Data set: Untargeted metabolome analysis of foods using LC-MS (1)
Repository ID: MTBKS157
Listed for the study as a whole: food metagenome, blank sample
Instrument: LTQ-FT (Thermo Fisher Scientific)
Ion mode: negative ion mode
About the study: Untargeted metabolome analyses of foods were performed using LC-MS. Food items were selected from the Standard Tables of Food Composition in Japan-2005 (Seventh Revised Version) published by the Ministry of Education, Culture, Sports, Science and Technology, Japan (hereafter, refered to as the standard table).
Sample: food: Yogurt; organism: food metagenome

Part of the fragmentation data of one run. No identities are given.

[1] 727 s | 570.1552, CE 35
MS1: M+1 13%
m/z|INTENSITY
251.9324|76
259.1935|43
308.0845|34
418.2644|100
424.3179|49
460.2319|15
534.3654|31

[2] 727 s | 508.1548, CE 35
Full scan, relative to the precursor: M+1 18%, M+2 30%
m/z|INTENSITY
195.1832|8
377.0280|100
461.8051|8
463.9751|15
490.3715|14

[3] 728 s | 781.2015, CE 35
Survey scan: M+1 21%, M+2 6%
m/z|INTENSITY
707.0203|100
745.7089|36

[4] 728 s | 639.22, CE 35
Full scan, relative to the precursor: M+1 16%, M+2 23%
m/z|INTENSITY
382.1469|76
399.3118|15
414.9208|31
522.0704|20
541.3985|13
620.9974|100

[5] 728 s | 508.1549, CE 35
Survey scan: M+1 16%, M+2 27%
m/z|INTENSITY
209.8942|27
252.2253|30
372.9752|73
377.3895|100
410.1310|11
448.3528|46

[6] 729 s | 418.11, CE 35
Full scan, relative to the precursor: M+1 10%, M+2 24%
m/z|INTENSITY
142.0319|2
143.0467|5
161.0347|6
178.9158|100
219.9480|3
221.1444|3
262.8352|21
280.3410|3
280.9823|11
363.8918|3
381.9853|4

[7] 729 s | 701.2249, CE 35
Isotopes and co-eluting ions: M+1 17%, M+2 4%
m/z|INTENSITY
223.0488|20
326.1940|44
359.2211|100
439.2286|21
503.1328|18
540.6456|45
585.2989|29
586.8488|45

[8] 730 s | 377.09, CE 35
m/z|INTENSITY
112.9513|3
143.0426|6
160.9663|100
178.9378|42
280.9898|7
341.1571|9

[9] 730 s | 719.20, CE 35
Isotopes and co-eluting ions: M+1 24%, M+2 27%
m/z|INTENSITY
300.2817|53
335.9194|23
375.2010|28
377.3390|96
461.9238|100
580.1708|21
620.9090|20
701.6561|76

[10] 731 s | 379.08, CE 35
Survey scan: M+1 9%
m/z|INTENSITY
112.9731|3
142.9429|5
160.9467|100
162.0146|22
162.9940|3
179.0053|40
179.9074|6
262.7079|6
280.9580|3
323.0488|3
340.9030|8
341.9698|6

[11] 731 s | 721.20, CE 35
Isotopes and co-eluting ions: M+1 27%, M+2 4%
m/z|INTENSITY
259.0990|27
336.9798|24
378.9534|62
440.0715|100
559.2037|38
599.1174|32
658.5556|47

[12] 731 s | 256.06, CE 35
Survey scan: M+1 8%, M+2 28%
m/z|INTENSITY
100.8700|8
118.9436|77
142.0267|2
159.8576|9
201.9703|6
212.1457|2
219.8299|100
